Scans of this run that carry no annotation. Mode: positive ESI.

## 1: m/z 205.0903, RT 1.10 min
strong (>30%): 115.0546 118.0654 143.0731 144.0793 146.0604
medium (5-30%): 91.0529 116.0568 117.0596 119.0676 130.0649 132.0814 142.0650 159.0915 170.0605
weak (<5%): 147.0670

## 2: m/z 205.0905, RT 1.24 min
strong (>30%): 115.0549 118.0647 143.0738 146.0598
medium (5-30%): 91.0508 117.0581 119.0678 130.0641 132.0802 142.0652 144.0794 147.0623 159.0928 170.0610 188.0732
weak (<5%): 116.0562 131.0700

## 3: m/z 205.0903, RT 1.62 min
strong (>30%): 115.0546 118.0654 142.0651 143.0734 144.0792 146.0605
medium (5-30%): 91.0527 116.0560 117.0593 119.0691 130.0648 132.0804 159.0916 170.0598 188.0710
weak (<5%): 147.0643

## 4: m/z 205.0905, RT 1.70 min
strong (>30%): 115.0545 117.0586 118.0654 142.0649 143.0735 144.0801 146.0600
medium (5-30%): 91.0530 116.0572 119.0676 130.0646 132.0809 145.0829 147.0632 159.0913 170.0605 188.0704

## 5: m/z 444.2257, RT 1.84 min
strong (>30%): 244.1305
medium (5-30%): 129.1006 130.0492 147.0772 173.1284 227.1026 245.1299

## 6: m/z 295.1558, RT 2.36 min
strong (>30%): 119.0489 136.0764
medium (5-30%): 91.0519 118.0642 137.0784

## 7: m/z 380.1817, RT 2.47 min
strong (>30%): 272.1379 315.1785 375.1854
medium (5-30%): 112.0872 130.0506 141.1018 183.1280 200.1535 213.0878 227.1145 255.1122 273.1373 316.1796 376.1797
weak (<5%): 157.1108 358.1598

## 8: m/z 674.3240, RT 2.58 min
strong (>30%): 244.1313
medium (5-30%): 147.0772 233.1293 245.1338 261.1257 504.2449
weak (<5%): 227.1041 268.1664 407.1951

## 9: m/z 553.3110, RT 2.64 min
strong (>30%): 244.1319
medium (5-30%): 147.0772 183.1499 211.1456 227.1043 245.1339

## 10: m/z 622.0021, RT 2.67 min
strong (>30%): 393.9738 477.9894 540.0092 558.0189
medium (5-30%): 129.1017 155.0815 171.0784 244.1291 269.9391 274.9370 289.9493 331.9540 413.9807 415.9756 455.9911 457.9860 475.9950 541.0036

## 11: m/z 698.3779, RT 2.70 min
strong (>30%): 183.1495 211.1451 217.1194 312.1929 318.1672
medium (5-30%): 171.1098 199.1092 215.1397 218.1234 268.1669 294.1813 313.1948 319.1685 365.2202 383.2296 482.2993 510.2937 528.3022

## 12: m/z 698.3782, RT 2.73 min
strong (>30%): 211.1458 217.1196 312.1925 318.1663
medium (5-30%): 171.0856 183.1491 199.1099 226.1232 268.1658 294.1824 313.1938 365.2163 383.2295 482.2936 486.2547 510.2951 528.3031 529.3040

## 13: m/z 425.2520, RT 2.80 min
strong (>30%): 136.0767 169.1344 197.1295 211.1456 212.1472
medium (5-30%): 116.0709 119.0503 137.0779 147.0436 181.0997 183.1490 184.1534 215.1380 229.1529 242.1526 243.1394 258.0771 312.1938

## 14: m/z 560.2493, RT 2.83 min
strong (>30%): 245.1152
medium (5-30%): 120.0812 141.1028 169.0980 217.1339 246.1177 298.1555 392.1801
weak (<5%): 316.1671

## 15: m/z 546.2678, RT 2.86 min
strong (>30%): 233.1299 261.1249
medium (5-30%): 136.0748 234.1335 262.1273 279.1353 376.1885
weak (<5%): 143.1159

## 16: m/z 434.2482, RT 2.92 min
strong (>30%): 129.1031 147.0778 216.1352 244.1320 315.2029
medium (5-30%): 120.0799 169.1061 217.1346 227.1053 245.1309 254.1538 256.1652 263.1412 270.1830 297.1945 353.2221 412.2551 428.2907

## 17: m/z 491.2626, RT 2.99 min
strong (>30%): 136.0763 229.1558
medium (5-30%): 183.1483 211.1447 230.1581 233.1306 235.1461 245.1282 261.1228 263.1392 279.1362
weak (<5%): 116.0726 120.0827 169.1328 212.1419 236.1472 244.1288 264.1435

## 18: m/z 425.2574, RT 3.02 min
strong (>30%): 169.1336 183.1496 197.1281 211.1449
medium (5-30%): 116.0715 170.1366 184.1535 198.1326 212.1465 215.1390 310.2104 312.1947
weak (<5%): 241.1513

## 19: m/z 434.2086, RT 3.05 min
strong (>30%): 110.0714 129.1030 176.1190 226.1219 263.1409
medium (5-30%): 120.0813 166.0677 207.1505 217.1340 221.1403 235.1205 244.1303 251.1499 264.1409 289.1610 337.1557 351.2496 355.1617

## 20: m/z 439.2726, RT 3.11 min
strong (>30%): 229.1563 326.2096
medium (5-30%): 183.1497 211.1451 230.1601 327.2111
weak (<5%): 98.0587

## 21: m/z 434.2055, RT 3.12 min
strong (>30%): 110.0716 129.1037 176.1177 207.1506 226.1204 251.1513 263.1396
medium (5-30%): 120.0814 166.0666 221.1439 224.1722 229.1550 233.1402 235.1253 264.1448 302.1505 337.1548 351.2480

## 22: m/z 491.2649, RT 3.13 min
strong (>30%): 229.1557
medium (5-30%): 136.0765 230.1600 235.1464

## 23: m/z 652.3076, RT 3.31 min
strong (>30%): 279.1351
medium (5-30%): 136.0768 183.1487 211.1451 233.1299 261.1247 280.1376 374.2072 442.1983

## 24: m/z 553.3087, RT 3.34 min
strong (>30%): 229.1539 326.2083
medium (5-30%): 120.0796 183.1438 200.1388 201.1308 211.1445 228.1355 230.1567 327.2107
weak (<5%): 195.1131 247.1139 319.1600

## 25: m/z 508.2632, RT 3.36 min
strong (>30%): 136.0762 229.1548
medium (5-30%): 120.0799 137.0799 155.0816 183.1481 217.1338 226.1531 230.1578 240.1726 244.1672 245.1350 249.1628 252.1357 261.1261 337.2258 338.2226 365.2187

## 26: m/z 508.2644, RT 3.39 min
strong (>30%): 136.0765 229.1557 244.1662 337.2237
medium (5-30%): 120.0811 137.0780 155.0817 183.1497 217.1346 226.1544 230.1586 233.1298 245.1350 249.1590 252.1362 261.1277 338.2271 365.2199

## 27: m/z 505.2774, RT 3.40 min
strong (>30%): 136.0763 229.1562
medium (5-30%): 120.0811 155.0829 183.1484 217.1334 230.1580 233.1314 240.1731 244.1650 249.1596 252.1366 261.1230 302.1644 337.2231 365.2192
weak (<5%): 137.0779 484.2934

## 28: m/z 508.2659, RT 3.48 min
strong (>30%): 136.0761 155.0813 183.1491 217.1342 233.1296 244.1668 252.1346 337.2247 365.2195
medium (5-30%): 120.0815 127.0874 226.1572 240.1718 245.1379 261.1247 338.2284 366.2240 484.2905

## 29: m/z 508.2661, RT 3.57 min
strong (>30%): 136.0766 155.0819 183.1481 217.1338 233.1280 244.1655 252.1338 337.2236 365.2171
medium (5-30%): 120.0809 218.1364 226.1536 229.1505 240.1698 245.1375 261.1245 304.6922 338.2267

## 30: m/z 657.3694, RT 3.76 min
strong (>30%): 263.1404 360.1928
medium (5-30%): 171.1500 199.1442 264.1430 361.1958

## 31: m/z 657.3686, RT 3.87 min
strong (>30%): 263.1404 360.1932
medium (5-30%): 171.1498 197.1286 199.1441 226.1565 227.1043 264.1436 361.1946
weak (<5%): 129.1013 169.1345

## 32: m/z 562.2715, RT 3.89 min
strong (>30%): 226.1559 263.1406
medium (5-30%): 120.0819 129.1036 169.1357 197.1295 209.0942 217.1348 244.1357 245.1302 264.1460 292.1624 303.1836 326.1714 355.2123 373.2212 389.2180 536.2861

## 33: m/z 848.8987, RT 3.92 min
strong (>30%): 244.1297 341.1827
medium (5-30%): 245.1346 263.1421 298.1797 342.1879 360.1908 474.2110 684.3480
weak (<5%): 120.0813 209.0897 226.1226 229.1563 278.1479 363.1776 397.2428 446.2153 530.7822

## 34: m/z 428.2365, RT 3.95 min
strong (>30%): 169.1341 171.1155 197.1293 199.1091 263.1401 296.1989 298.1773 397.2449
medium (5-30%): 181.1001 236.1396 264.1455 280.1668 297.1996 299.1778 360.1941 369.2501 395.2581 398.2477

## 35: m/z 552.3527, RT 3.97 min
strong (>30%): 211.1454 229.1561
medium (5-30%): 183.1496 230.1591 324.2304
weak (<5%): 212.1488 342.2395

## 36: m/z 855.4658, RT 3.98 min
strong (>30%): 360.1937 397.2464
medium (5-30%): 197.1297 199.1123 263.1400 296.1985 298.1777 361.1958 369.2510 395.2635 398.2454 468.3204 478.2997 496.3124 497.3166
weak (<5%): 264.1435

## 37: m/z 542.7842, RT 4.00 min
strong (>30%): 263.1405 360.1921
medium (5-30%): 129.1034 169.1344 183.1471 197.1280 199.1120 217.1317 226.1546 230.1172 231.1047 245.1281 264.1423 296.2006 298.1761 341.1793 361.1974 397.2446

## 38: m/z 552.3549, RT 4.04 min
strong (>30%): 211.1453 229.1563
medium (5-30%): 183.1490 212.1484 230.1594 324.2298

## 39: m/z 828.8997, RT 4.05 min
strong (>30%): 244.1301 341.1829
medium (5-30%): 115.0871 198.1239 209.0934 226.1208 245.1331 323.1731 342.1865 395.2296 406.2086 434.2028 436.2521 526.2697 531.2559 645.3436 673.3413
weak (<5%): 296.1617

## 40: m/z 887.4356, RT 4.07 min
strong (>30%): 337.2242 365.2195 480.2816 481.2854
medium (5-30%): 155.0819 183.1491 211.1441 233.1281 245.1307 252.1360 261.1244 263.1415 338.2273 366.2207 408.1923 505.2416 627.3513 772.4077

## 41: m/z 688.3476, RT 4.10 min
strong (>30%): 169.1343 338.1353 409.2090 437.2048
medium (5-30%): 116.0719 127.0866 155.0823 170.1355 197.1278 241.0847 263.1413 302.1475 310.2091 339.1385 393.2266 410.2320 438.2096 573.3222

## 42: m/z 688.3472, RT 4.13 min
strong (>30%): 169.1345 197.1265 338.1347 409.2065 437.2038
medium (5-30%): 116.0706 127.0888 155.0817 170.1360 241.0866 245.1284 263.1382 310.2101 320.1226 339.1409 368.2256 410.2282 438.2032

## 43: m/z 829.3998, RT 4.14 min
strong (>30%): 244.1308 341.1830
medium (5-30%): 115.0870 209.0944 226.1207 245.1312 323.1741 342.1849 395.2304 406.2097 434.2027 436.2539 526.2689 531.2566 645.3460 673.3409
weak (<5%): 198.1234 278.1500

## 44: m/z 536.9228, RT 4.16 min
strong (>30%): 129.1026 226.1562 263.1404
medium (5-30%): 120.0813 136.0761 169.1343 195.1139 197.1290 213.1274 217.1342 240.1343 245.1280 258.1479 264.1442 326.1716 355.2054 371.1848 389.1951

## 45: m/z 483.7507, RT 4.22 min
strong (>30%): 169.1344 197.1292 263.1410 296.1987 360.1924 395.2644
medium (5-30%): 140.0704 184.1399 264.1418 292.1301 294.1825 297.1996 310.1404 361.1996 367.2731 381.2144 393.2489 409.2094

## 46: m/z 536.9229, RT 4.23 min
strong (>30%): 129.1026 169.1350 226.1558 263.1395
medium (5-30%): 120.0810 136.0758 197.1303 215.1236 217.1335 240.1350 241.1255 245.1306 258.1443 264.1432 326.1736 371.1827 376.1696 389.1925

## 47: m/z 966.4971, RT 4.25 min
strong (>30%): 360.1943
medium (5-30%): 263.1398 361.1961 381.2134 409.2083 508.2772
weak (<5%): 480.2824 509.2775

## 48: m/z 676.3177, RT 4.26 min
strong (>30%): 263.1409
medium (5-30%): 120.0813 166.0865 169.1309 181.0987 201.1076 209.0958 217.1349 226.1563 229.1121 245.1309 264.1450 326.1712 358.1620 360.1903 376.1694 389.2153 431.2206

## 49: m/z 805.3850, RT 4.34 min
strong (>30%): 263.1402
medium (5-30%): 120.0796 129.1033 169.1358 217.1352 226.1557 245.1318 258.1483 264.1441 326.1755 360.1876 371.1724 372.1720 389.1894 390.1933 714.3959
weak (<5%): 166.0858 588.3098

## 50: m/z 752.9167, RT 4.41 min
strong (>30%): 263.1407 360.1933
medium (5-30%): 264.1448 308.1989 361.1964
weak (<5%): 211.1465 638.3550

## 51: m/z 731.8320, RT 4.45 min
strong (>30%): 226.1566 263.1400
medium (5-30%): 129.1031 167.0845 169.1347 209.0942 217.1333 245.1219 264.1438 326.1759 340.1360 409.2120 714.3869
weak (<5%): 166.0860 181.1010 218.1345 360.1940 487.2070

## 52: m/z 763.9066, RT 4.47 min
strong (>30%): 263.1404 360.1929
medium (5-30%): 183.1497 211.1443 264.1417 361.1944 382.1716 707.3976 707.9000 708.3992
weak (<5%): 126.0583 195.1114

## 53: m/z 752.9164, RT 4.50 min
strong (>30%): 263.1413 360.1935
medium (5-30%): 264.1430 361.1970
weak (<5%): 308.1964

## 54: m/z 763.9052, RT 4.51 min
strong (>30%): 263.1401 360.1924
medium (5-30%): 183.1490 211.1441 264.1417 308.1979 361.1965 362.1947 707.3964 707.8987 708.3987
weak (<5%): 382.1766 527.7966

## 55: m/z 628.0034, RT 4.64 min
strong (>30%): 136.0765 169.1336 181.0970 231.1725 292.1314 421.1717
medium (5-30%): 183.1499 197.1272 211.1449 258.1017 275.1032 280.1672 293.1345 310.2128 393.2302 404.1476 422.1757 518.2200

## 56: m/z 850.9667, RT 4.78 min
strong (>30%): 169.1348 231.1721 338.1357 409.2090 437.2040 441.3066
medium (5-30%): 183.1495 197.1284 211.1455 324.2297 339.1390 410.2160 438.2064 461.2704 510.8050 550.2873 607.3093 615.8731

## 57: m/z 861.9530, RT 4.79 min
strong (>30%): 169.1350 183.1494 211.1456 231.1717 338.1345 409.2083 437.2035 441.3044 500.2857
medium (5-30%): 197.1272 324.2308 438.2086 550.2850 649.8168 740.8884 741.9414 754.8895 755.3893

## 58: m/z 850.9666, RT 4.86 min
strong (>30%): 169.1348 231.1725 338.1349 409.2086 437.2036
medium (5-30%): 183.1488 197.1289 211.1445 324.2284 339.1378 410.2141 438.2066 441.3055 461.2734 550.2860 559.3332 607.3097 616.8538

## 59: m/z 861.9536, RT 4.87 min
strong (>30%): 169.1335 231.1711 338.1364 409.2080 437.2038 550.2872
medium (5-30%): 183.1516 211.1429 310.2138 324.2303 410.2173 438.2109 441.3036 442.3110 741.9496 742.4485 812.4574 812.9510

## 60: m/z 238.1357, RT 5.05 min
strong (>30%): 136.1120 178.1233
medium (5-30%): 109.0664 148.0767 149.0824 150.1266 162.0895 179.1276

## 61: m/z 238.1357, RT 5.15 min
strong (>30%): 148.0758 178.1227
medium (5-30%): 109.0640 119.0844 136.1116 179.1251
weak (<5%): 108.0809

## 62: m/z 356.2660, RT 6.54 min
strong (>30%): 310.2761
medium (5-30%): 96.0788 142.0878 311.2787

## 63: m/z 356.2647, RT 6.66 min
strong (>30%): 310.2752
medium (5-30%): 96.0794 142.0865 311.2797
weak (<5%): 124.0738

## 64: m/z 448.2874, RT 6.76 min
strong (>30%): 234.1124 402.2997 403.3038
medium (5-30%): 107.0477 135.0695 216.1032 235.1170 262.1083
weak (<5%): 188.1050 280.1213

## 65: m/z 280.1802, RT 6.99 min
strong (>30%): 165.0700 167.0857 177.0708 178.0789 195.0814
medium (5-30%): 105.0317 152.0621 166.0760 168.0882 176.0607 179.0849 194.0715 196.0815 205.0746 206.0793 223.0754 224.1295 225.1286

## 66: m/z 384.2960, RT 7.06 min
strong (>30%): 338.3057
medium (5-30%): 124.1114 133.0660 152.1067 170.1179 198.1126 339.3090

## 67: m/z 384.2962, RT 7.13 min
strong (>30%): 170.1182 338.3062
medium (5-30%): 124.1122 133.0656 152.1064 171.1187 198.1133 216.1257 339.3095
weak (<5%): 340.3096

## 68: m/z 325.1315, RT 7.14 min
strong (>30%): 167.0863 177.0704 178.0781 179.0824 195.0810 205.0686 223.0759 233.0625
medium (5-30%): 152.0630 165.0700 166.0777 168.0898 180.0905 194.0730 196.0861 206.0705 224.0789 251.1044

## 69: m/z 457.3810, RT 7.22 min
strong (>30%): 380.3144 398.3274
medium (5-30%): 116.0718 158.0809 381.3197 399.3276

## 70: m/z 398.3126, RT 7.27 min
strong (>30%): 184.1341 352.3214
medium (5-30%): 98.0584 138.1292 166.1234 185.1368 212.1290 230.1382 353.3255
weak (<5%): 144.0672 156.0650 354.3255

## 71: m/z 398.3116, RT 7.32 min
strong (>30%): 184.1342 352.3215
medium (5-30%): 98.0584 138.1277 144.0652 156.0667 166.1236 212.1298 230.1385 353.3251
weak (<5%): 128.0718

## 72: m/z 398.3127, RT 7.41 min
strong (>30%): 352.3227
medium (5-30%): 138.1291 184.1338 230.1404 353.3250
weak (<5%): 166.1239 212.1297

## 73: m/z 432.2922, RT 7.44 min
strong (>30%): 218.1188 386.3061 387.3081
medium (5-30%): 172.1125 200.1082 219.1223 246.1121

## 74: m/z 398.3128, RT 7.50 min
strong (>30%): 184.1345 352.3229
medium (5-30%): 138.1287 166.1236 212.1288 230.1408 353.3266
weak (<5%): 98.0591 156.0660

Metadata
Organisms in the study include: Xanthomonas retroflexus, Paenibacillus amylolyticus
Mass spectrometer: microTOF LC
This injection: medium: 50% tryptic soy agar; extract: pooled methanol, butanol and ethyl acetate; time: 24 h
Title: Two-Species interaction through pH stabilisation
